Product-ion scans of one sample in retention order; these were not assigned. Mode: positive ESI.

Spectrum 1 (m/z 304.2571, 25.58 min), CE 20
178.9924 90
210.8838 59
214.9799 100
279.8525 23

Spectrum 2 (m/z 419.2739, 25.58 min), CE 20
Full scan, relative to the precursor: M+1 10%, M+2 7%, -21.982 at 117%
90.8771 12
237.1696 45
284.3069 25
324.8891 12
329.9200 12
419.2725 100

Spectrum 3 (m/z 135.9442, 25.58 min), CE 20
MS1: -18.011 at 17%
67.0954 100
81.1101 100
100.7147 100

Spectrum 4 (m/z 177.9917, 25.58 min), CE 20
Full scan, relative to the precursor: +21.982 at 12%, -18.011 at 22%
54.4576 27
55.9478 97
63.0017 100
85.1916 27
127.1412 27

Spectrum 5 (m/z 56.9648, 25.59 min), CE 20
55.9333 100
56.9346 51

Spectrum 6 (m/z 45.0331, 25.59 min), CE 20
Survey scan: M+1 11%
45.4382 100

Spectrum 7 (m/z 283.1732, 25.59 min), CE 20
41.0390 40
41.5095 6
45.0333 100
50.1304 6
55.0526 73
69.0693 43
71.0503 27
71.0849 28
71.7023 6
72.0797 37
89.0595 31
95.4246 6
150.9129 23
259.2943 6

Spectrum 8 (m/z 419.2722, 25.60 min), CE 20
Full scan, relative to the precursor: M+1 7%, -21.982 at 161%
40.0303 12
43.0539 100
61.0385 49
244.2183 12

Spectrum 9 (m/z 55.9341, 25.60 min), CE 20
55.9346 100

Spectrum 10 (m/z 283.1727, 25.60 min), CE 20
41.0380 35
41.0442 30
43.0547 65
43.8588 6
45.0336 79
55.0530 23
57.0695 100
67.0529 32
69.0689 26
134.0974 27
206.9875 29
209.1873 23
215.8455 6
255.2607 6

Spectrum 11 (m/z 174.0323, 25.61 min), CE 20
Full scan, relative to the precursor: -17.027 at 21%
42.9763 100
48.4214 17
48.8335 17
131.0273 58

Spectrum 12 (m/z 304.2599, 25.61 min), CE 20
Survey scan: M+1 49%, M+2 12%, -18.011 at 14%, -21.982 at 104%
114.9561 61
134.9000 100
213.9559 66
221.9776 22

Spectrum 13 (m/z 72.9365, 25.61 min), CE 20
55.9340 100
59.4670 10

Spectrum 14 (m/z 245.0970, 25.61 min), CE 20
42.3379 6
57.0708 100

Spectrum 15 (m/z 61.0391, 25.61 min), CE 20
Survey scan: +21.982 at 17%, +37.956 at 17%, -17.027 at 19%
56.7949 100

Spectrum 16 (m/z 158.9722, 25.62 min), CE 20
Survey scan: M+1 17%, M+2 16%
55.9341 13
56.9419 100
70.9565 16
72.9361 64
106.0082 10
149.9909 29

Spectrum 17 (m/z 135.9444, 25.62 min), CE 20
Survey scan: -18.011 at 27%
54.9435 100

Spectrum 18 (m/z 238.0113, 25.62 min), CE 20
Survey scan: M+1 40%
43.0175 28
45.0342 100
52.1467 5
114.9484 17
140.6051 5

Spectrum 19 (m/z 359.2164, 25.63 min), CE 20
80.9484 100
208.8991 80
223.3449 25

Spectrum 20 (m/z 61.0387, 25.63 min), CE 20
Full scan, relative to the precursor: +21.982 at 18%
52.0355 100

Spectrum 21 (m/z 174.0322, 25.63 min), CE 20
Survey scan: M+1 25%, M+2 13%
43.0178 100
59.9626 24
86.2145 24

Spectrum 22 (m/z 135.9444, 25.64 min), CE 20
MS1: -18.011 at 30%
51.5356 21
60.9870 74
72.9362 100
81.2687 21
95.3540 21
127.1660 21

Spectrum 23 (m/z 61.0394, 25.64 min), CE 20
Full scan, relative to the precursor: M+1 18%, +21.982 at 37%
56.7475 100

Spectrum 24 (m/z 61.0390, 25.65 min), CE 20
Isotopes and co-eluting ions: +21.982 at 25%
54.0801 100

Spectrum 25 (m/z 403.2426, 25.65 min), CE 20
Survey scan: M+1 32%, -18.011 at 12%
61.0381 65
167.1974 16
256.9638 40
272.9405 42
277.6902 15
296.0397 56
310.9289 55
351.1394 15
403.2457 100

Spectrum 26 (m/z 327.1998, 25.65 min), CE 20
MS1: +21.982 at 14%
43.0537 61
45.0334 64
55.9338 100
137.1321 41
223.0116 44

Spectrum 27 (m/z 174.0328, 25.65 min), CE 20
70.9576 100
81.9332 15
96.5611 15
110.0100 15
110.7333 15

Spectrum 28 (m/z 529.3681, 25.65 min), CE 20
43.0547 100
192.9355 71
337.8059 16
458.8147 40

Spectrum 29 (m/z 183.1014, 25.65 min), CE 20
45.0347 100
57.9544 22
97.1009 22
181.2012 22

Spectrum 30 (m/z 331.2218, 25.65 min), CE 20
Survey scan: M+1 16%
56.9404 54
57.0695 74
61.0092 82
129.9714 34
130.9764 50
132.9011 32
156.0198 28
157.9653 57
165.0880 19
165.9254 52
178.9217 33
196.8629 36
209.8746 45
210.9255 31
241.9490 44
294.9724 21
331.2234 100

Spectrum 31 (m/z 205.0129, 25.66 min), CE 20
68.0556 52
100.9326 54
105.0620 17
151.0154 100
165.9028 88

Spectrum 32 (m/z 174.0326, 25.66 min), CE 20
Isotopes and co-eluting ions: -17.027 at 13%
49.6951 13
51.0223 100
55.9345 75

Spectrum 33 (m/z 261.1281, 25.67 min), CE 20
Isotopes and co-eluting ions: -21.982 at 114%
57.9341 96
88.0911 18
126.0907 100
131.0029 74
163.9877 18
211.9428 40
261.1248 18

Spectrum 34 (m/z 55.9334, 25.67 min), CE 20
55.9335 100

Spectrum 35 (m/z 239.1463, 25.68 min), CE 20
45.0331 100
70.9576 16
72.9371 15

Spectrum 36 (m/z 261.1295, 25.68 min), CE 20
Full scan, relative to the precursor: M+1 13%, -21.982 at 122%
74.9521 100
81.0679 100
203.2021 23
207.9435 23

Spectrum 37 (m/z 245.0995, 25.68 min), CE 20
43.0543 20
67.0178 100
68.4072 18
154.2346 18
217.4093 18
245.0985 66

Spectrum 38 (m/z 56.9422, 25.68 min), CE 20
43.1146 100
44.7385 100

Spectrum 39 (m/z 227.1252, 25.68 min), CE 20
45.0336 100
53.0389 86
72.6115 18

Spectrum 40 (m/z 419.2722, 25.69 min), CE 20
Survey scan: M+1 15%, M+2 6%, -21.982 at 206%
43.0723 22
181.1398 22
200.8587 22
207.0692 78
237.8405 61
314.2519 22
357.9376 95
359.1797 54
419.2709 100

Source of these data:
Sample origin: Homo sapiens
Acquired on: Bruker TIMS tof MS
Sample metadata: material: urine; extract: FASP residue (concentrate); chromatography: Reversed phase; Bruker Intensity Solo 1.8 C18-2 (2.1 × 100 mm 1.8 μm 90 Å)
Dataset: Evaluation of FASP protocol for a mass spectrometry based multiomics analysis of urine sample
